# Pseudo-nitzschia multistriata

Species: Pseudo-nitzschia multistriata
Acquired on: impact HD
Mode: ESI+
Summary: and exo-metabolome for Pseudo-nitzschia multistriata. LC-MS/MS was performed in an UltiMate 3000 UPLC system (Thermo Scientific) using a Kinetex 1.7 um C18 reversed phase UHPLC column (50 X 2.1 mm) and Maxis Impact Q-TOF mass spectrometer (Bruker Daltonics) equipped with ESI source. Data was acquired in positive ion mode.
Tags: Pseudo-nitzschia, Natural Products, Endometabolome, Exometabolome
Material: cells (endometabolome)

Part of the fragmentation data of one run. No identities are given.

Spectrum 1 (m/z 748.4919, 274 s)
86.059:8 146.954:82 164.966:11 184.050:57 311.245:10 491.253:5 543.439:34 544.445:17 565.421:100 566.424:45 567.426:9 689.417:40 690.423:19 745.485:35 746.490:27 748.495:45

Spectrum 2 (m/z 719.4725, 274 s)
124.969:6 146.955:8 184.050:87 194.980:15 307.217:10 311.246:12 458.340:7 469.280:14 470.286:7 491.253:12 494.336:5 495.268:13 496.270:6 517.416:7 539.409:12 551.321:12 552.347:5 607.387:8 608.266:8 716.548:23 717.549:25 719.474:100

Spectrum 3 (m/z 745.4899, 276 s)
86.060:3 135.088:3 146.954:15 184.049:17 194.981:3 237.204:2 311.244:2 312.246:1 491.256:23 492.259:7 495.290:12 496.300:4 543.440:6 565.420:27 566.425:5 589.520:2 590.527:2 689.416:9 690.419:4 742.575:2 743.566:3 745.489:100

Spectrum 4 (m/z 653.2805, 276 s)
459.208:2 491.185:2 507.217:2 520.225:2 547.274:3 551.206:12 552.212:4 578.232:2 579.237:2 593.254:28 594.258:10 595.263:3 606.284:14 607.288:5 621.250:2 623.229:2 624.235:2 625.267:2 638.253:2 639.256:2 650.337:2 653.279:100

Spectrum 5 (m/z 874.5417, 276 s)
86.059:16 146.953:45 385.266:5 487.214:4 513.233:14 669.491:9 670.510:5 691.471:100 692.475:60 693.480:17 694.487:4 815.466:44 816.472:23 817.474:10 874.543:39

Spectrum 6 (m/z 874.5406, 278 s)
86.060:5 145.069:5 146.954:28 593.267:6 669.493:10 670.493:4 691.472:100 692.478:37 693.479:14 815.466:38 816.472:13 874.536:26

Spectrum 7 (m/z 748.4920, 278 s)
86.059:4 146.954:20 184.049:100 543.439:6 565.421:23 566.421:9 689.417:10 690.422:7 748.497:14

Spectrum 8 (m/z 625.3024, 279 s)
463.210:13 464.212:9 475.209:14 476.210:5 477.986:8 490.229:11 491.204:29 492.209:11 518.225:6 522.265:7 523.260:5 540.002:17 551.263:90 552.268:34 553.272:6 578.252:48 579.254:22 593.274:12 594.277:7 622.029:92 623.032:28 625.302:100

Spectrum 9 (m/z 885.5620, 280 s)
184.050:4 285.225:8 311.241:6 312.248:4 330.144:4 369.182:4 405.120:3 531.232:5 547.236:5 547.467:3 609.267:10 631.328:5 632.326:4 657.355:18 658.348:4 885.559:100

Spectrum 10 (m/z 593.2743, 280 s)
97.064:3 237.092:3 309.311:4 310.298:16 311.297:7 323.139:2 334.222:8 457.401:7 458.399:3 459.211:2 459.247:2 460.220:4 461.221:5 505.219:3 533.253:39 534.253:15 535.282:2 564.228:6 565.284:2 593.274:100

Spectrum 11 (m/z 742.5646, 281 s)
95.052:3 124.966:3 162.084:3 184.050:43 194.981:13 236.129:26 237.136:4 305.198:5 313.261:6 440.328:8 441.335:4 458.342:34 459.343:7 489.242:12 497.308:6 502.356:7 520.360:24 521.365:15 549.484:3 589.518:6 590.513:3 742.566:100

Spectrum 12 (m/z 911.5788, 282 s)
146.955:4 311.243:4 629.228:4 641.450:4 657.343:11 824.527:4 909.664:7 911.576:100

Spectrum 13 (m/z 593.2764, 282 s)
133.074:3 309.313:8 310.297:37 311.310:8 312.300:5 327.325:9 334.227:6 351.138:3 363.175:3 431.174:4 457.396:14 458.398:5 460.218:5 505.211:5 505.256:4 533.253:30 534.256:13 565.925:3 590.441:4 591.270:5 591.474:5 593.273:100

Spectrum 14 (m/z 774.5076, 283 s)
146.953:15 184.050:100 569.455:6 591.437:22 592.443:9 715.431:9 716.438:4 771.498:4 772.505:5 774.508:10

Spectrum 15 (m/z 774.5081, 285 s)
124.970:5 146.954:31 184.050:100 185.052:6 311.244:6 569.454:7 570.459:5 591.438:41 592.443:18 715.432:17 716.438:7 774.508:14

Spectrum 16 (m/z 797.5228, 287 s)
184.050:38 311.246:2 312.249:2 495.288:23 496.294:9 497.297:2 543.293:8 544.298:2 739.430:2 797.522:100

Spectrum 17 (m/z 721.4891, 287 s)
184.050:100 236.133:5 299.246:12 460.360:8 493.272:9 494.341:6 495.266:21 496.263:7 551.327:16 552.333:7 583.472:18 584.476:7 607.390:12 608.394:8 663.464:7 685.443:7 718.569:14 719.567:12 721.484:26

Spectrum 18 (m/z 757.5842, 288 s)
144.073:7 162.086:4 184.050:30 185.052:6 236.131:43 237.136:4 454.348:14 472.359:87 473.361:31 474.365:5 502.349:9 503.353:4 520.359:40 521.362:14 757.585:100

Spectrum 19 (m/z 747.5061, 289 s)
146.953:5 184.050:100 493.270:6 747.504:34

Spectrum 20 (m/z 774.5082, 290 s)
146.954:10 184.050:100 185.054:6 591.435:14 592.442:7 715.428:8 774.510:7

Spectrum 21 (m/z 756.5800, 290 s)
144.073:3 184.050:25 185.053:4 236.131:25 237.134:2 454.347:7 472.358:55 473.362:15 474.365:3 502.348:6 520.360:22 521.363:6 756.581:100

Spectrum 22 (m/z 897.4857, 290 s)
67.015:1 299.248:1 305.196:4 306.199:1 387.173:1 473.221:1 515.235:2 533.250:3 534.250:1 575.255:2 593.273:14 594.284:6 595.285:1 607.288:1 623.244:1 649.297:2 667.315:2 717.480:2 837.464:8 838.471:3 869.470:1 897.486:100

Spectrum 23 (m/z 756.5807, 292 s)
144.073:4 184.050:25 185.053:4 236.131:23 237.133:2 454.347:8 472.358:46 473.362:14 474.363:2 502.348:5 520.360:18 521.362:5 756.581:100

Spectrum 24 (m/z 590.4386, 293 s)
219.194:2 310.297:5 327.325:2 334.225:37 335.228:8 352.236:2 408.233:3 533.259:7 534.258:3 587.225:6 588.237:4 590.438:100

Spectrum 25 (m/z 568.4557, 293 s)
58.916:11 76.000:32 81.031:7 95.051:13 97.067:11 111.083:9 121.070:19 125.065:7 135.088:24 137.103:8 149.102:13 184.053:8 219.191:54 220.192:10 237.204:27 266.231:17 282.264:10 310.294:15 311.302:9 312.240:100 313.243:14 336.314:19

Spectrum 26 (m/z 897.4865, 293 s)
146.959:2 305.201:3 369.182:2 460.225:2 487.242:2 533.247:4 534.257:3 592.267:3 593.275:11 622.276:3 673.575:2 717.497:5 837.471:9 883.546:2 893.481:2 894.483:2 894.539:3 897.485:100

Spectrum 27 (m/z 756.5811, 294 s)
144.074:3 184.050:56 185.053:6 236.132:19 454.348:9 455.354:3 472.359:53 473.361:13 502.349:6 520.359:24 521.364:6 756.581:100

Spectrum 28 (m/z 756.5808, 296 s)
144.074:3 184.050:71 185.053:11 236.130:27 454.346:10 472.359:46 473.361:14 502.348:5 520.360:22 521.364:7 756.582:100

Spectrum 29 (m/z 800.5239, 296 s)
86.059:7 146.954:71 164.968:5 184.050:88 185.052:7 311.245:12 439.214:6 595.473:21 596.479:5 597.475:5 617.456:100 618.458:42 619.459:9 741.449:49 742.456:27 743.457:5 800.527:54

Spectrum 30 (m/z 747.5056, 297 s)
184.050:100 194.984:4 491.258:12 497.306:5 565.421:6 609.488:4 744.575:6 747.504:53

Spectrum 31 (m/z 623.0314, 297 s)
267.925:5 287.931:7 291.922:5 311.934:6 329.947:9 331.939:11 351.942:5 353.944:5 379.185:5 393.964:13 413.961:6 415.963:6 416.944:5 455.982:13 457.976:10 475.987:26 477.983:21 540.002:100 541.006:10 558.015:26 621.413:28 623.034:91

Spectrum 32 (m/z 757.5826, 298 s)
124.967:4 144.073:4 184.049:63 185.052:12 236.131:36 454.346:20 455.353:7 472.359:94 473.360:32 502.347:11 503.350:4 520.361:32 521.362:20 522.371:6 757.583:100

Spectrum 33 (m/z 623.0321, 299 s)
204.953:6 245.920:8 267.923:6 289.926:7 291.929:9 309.935:7 329.952:6 331.941:12 351.957:7 379.180:9 393.958:15 413.970:13 415.963:10 455.980:21 475.992:15 477.984:32 540.002:94 541.007:15 558.012:30 559.023:12 621.412:15 623.031:100

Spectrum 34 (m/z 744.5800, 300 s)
80.012:2 109.068:2 123.008:2 130.057:2 144.074:2 162.085:2 184.051:16 194.981:8 222.108:2 236.131:18 237.134:3 442.346:9 458.345:3 460.357:37 461.362:16 502.349:5 520.360:21 521.367:7 565.422:3 603.536:4 742.581:3 744.580:100

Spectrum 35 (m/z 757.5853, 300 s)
86.061:5 144.075:5 162.085:4 184.050:92 185.056:9 186.051:4 236.130:53 237.141:5 267.097:5 337.150:4 454.347:14 455.350:7 472.357:89 473.360:28 474.367:5 502.354:9 503.359:6 520.361:36 521.363:15 617.455:5 757.584:100

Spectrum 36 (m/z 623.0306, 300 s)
125.961:4 269.922:7 287.933:4 289.930:5 290.910:5 329.950:5 331.945:13 351.950:7 352.932:5 353.942:5 379.180:5 393.961:18 413.966:6 415.964:19 455.979:16 475.990:21 477.987:27 540.005:89 541.005:14 558.019:24 621.414:31 623.032:100

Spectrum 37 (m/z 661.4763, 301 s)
151.047:4 221.109:4 272.109:5 309.155:5 334.224:5 421.261:26 422.266:5 439.202:11 440.195:6 495.260:30 496.259:8 521.460:5 551.328:24 552.326:8 574.445:14 575.453:8 576.452:5 599.481:5 607.387:10 622.413:4 643.471:6 661.475:100

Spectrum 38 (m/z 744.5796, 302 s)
107.051:2 123.086:2 144.073:4 184.050:13 185.056:2 194.981:11 236.132:17 237.135:3 442.345:5 443.347:2 460.359:38 461.362:13 502.346:5 503.353:3 520.360:27 521.363:4 522.371:2 549.488:2 603.537:2 604.534:3 742.572:3 744.580:100

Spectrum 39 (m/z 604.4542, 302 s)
123.010:2 137.029:2 147.089:2 209.112:2 279.176:3 348.241:34 349.244:8 359.248:2 366.248:1 379.180:2 422.248:3 461.224:2 547.263:4 548.266:2 580.934:2 601.261:7 601.475:2 602.263:3 602.471:2 604.454:100

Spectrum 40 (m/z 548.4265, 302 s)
123.010:3 320.206:4 334.222:6 545.405:2 548.426:100

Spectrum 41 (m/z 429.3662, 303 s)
149.068:8 163.086:12 165.065:100 166.069:11 175.087:9 177.067:26 178.069:5 187.090:5 191.083:24 201.106:5 205.100:13 219.116:10 429.366:7

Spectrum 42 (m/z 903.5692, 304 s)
503.239:17 521.249:14 537.248:17 538.254:31 539.258:11 565.244:29 566.248:12 581.274:11 593.276:14 594.278:11 607.256:20 608.257:7 624.255:7 625.266:100 626.268:39 885.559:29 886.555:13 887.562:6 899.513:14 900.504:43 901.507:20 903.570:81

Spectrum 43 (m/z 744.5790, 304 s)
144.073:2 184.049:6 185.054:2 194.980:8 236.129:21 237.133:2 442.347:9 443.351:3 458.343:2 460.358:49 461.363:12 462.366:4 502.349:6 503.359:2 520.360:23 521.367:7 522.367:4 603.534:3 744.581:100

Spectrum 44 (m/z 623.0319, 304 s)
269.922:7 331.941:9 351.946:7 352.940:4 353.942:5 379.180:10 393.962:27 395.960:5 413.968:16 415.968:9 455.979:18 456.978:6 457.978:7 475.988:20 476.986:5 477.983:31 478.985:4 540.004:88 541.007:8 558.014:28 621.415:29 623.030:100

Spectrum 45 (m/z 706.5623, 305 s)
162.086:4 184.051:40 236.131:18 452.321:6 454.350:10 470.344:26 471.336:4 472.358:39 473.356:14 474.365:4 706.563:100

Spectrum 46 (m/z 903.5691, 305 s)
503.240:15 504.241:6 521.247:12 537.246:23 538.254:42 539.256:12 565.244:44 566.246:13 581.276:13 593.273:8 607.255:22 608.257:10 624.257:9 625.265:100 626.268:43 627.268:11 885.557:26 886.561:17 899.502:14 900.505:50 901.508:21 903.567:78

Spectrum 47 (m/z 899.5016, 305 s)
307.212:4 503.237:8 521.252:7 537.251:8 538.256:20 539.252:4 565.240:27 566.251:6 581.271:7 582.279:3 593.275:9 594.274:4 607.252:14 624.257:5 625.265:61 626.269:16 799.558:3 839.477:6 840.478:4 885.559:15 886.566:8 899.500:100

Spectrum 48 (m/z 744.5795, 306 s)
144.074:3 162.089:2 184.050:6 194.980:2 236.131:22 237.137:3 442.345:7 443.351:3 460.358:47 461.361:18 462.362:2 502.352:4 520.361:20 521.361:7 522.372:3 603.531:2 741.405:5 742.412:5 744.580:100

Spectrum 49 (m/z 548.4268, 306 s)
298.338:7 320.207:9 321.213:6 334.229:6 341.150:5 489.314:5 546.402:6 548.426:100

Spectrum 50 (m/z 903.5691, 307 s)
503.238:15 504.244:5 521.250:8 537.247:19 538.253:45 539.254:14 565.243:41 566.246:13 581.274:11 606.247:6 607.255:18 608.257:8 624.258:10 625.266:100 626.269:37 627.271:8 885.559:21 886.564:13 899.499:4 900.507:16 901.513:6 903.569:66

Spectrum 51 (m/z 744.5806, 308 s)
144.073:3 184.049:7 194.982:6 236.132:25 311.247:3 442.344:5 443.345:2 460.356:48 461.359:12 520.358:20 521.364:6 522.359:2 603.537:3 744.582:100

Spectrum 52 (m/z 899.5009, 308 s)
503.239:13 521.252:8 537.245:16 538.255:49 539.253:7 565.241:33 566.246:9 581.273:12 606.245:5 607.257:26 608.261:5 624.254:9 625.266:100 626.267:24 799.558:4 839.474:6 885.559:28 886.563:8 899.498:65

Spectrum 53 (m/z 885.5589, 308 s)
547.231:21 548.235:12 549.246:3 591.260:7 592.269:4 606.253:13 607.255:63 608.257:30 609.263:8 610.271:5 618.452:3 800.516:4 869.571:3 885.560:100

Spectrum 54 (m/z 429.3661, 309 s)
135.051:4 137.066:6 149.069:17 163.086:19 165.065:100 166.069:10 175.087:5 177.067:22 191.084:18 205.101:17 219.118:8 233.135:4 429.366:10

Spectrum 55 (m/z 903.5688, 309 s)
503.240:15 521.251:9 537.246:18 538.252:42 539.258:14 565.242:40 566.244:14 581.274:13 582.276:5 606.247:4 607.254:17 608.253:8 624.258:12 625.265:100 626.269:43 627.270:8 885.558:24 886.560:15 887.560:5 903.566:80

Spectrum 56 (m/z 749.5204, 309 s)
146.953:2 184.050:30 185.052:1 203.032:1 237.204:3 311.244:3 312.248:2 462.362:1 495.289:26 496.293:10 567.434:3 691.438:1 745.582:2 746.582:3 749.521:100

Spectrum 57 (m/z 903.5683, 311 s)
503.242:17 504.245:7 521.248:10 537.246:21 538.254:44 539.257:15 565.241:40 566.248:16 567.247:5 581.273:12 582.278:6 593.271:4 606.248:8 607.257:20 608.264:6 624.253:8 625.266:100 626.270:39 627.272:8 885.556:28 886.560:14 903.569:64

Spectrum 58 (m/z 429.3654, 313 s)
149.068:18 151.046:4 161.074:4 163.085:16 165.065:100 166.070:12 173.069:7 175.086:7 177.068:12 177.105:5 178.110:5 191.084:16 191.118:7 205.101:19 215.122:4 219.118:7 233.131:7 247.150:6 261.172:5 429.365:9

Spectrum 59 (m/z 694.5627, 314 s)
123.084:2 144.073:4 236.131:22 237.135:5 311.134:2 440.329:6 441.337:3 454.345:6 455.353:2 458.341:13 459.344:5 460.356:2 472.360:46 473.362:11 474.369:4 521.451:8 522.460:2 694.563:100

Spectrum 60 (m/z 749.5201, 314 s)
146.953:29 184.050:100 493.271:5 545.452:20 546.456:11 565.419:5 567.438:31 568.450:10 691.427:12 692.436:9 746.593:11 747.539:4 749.520:29
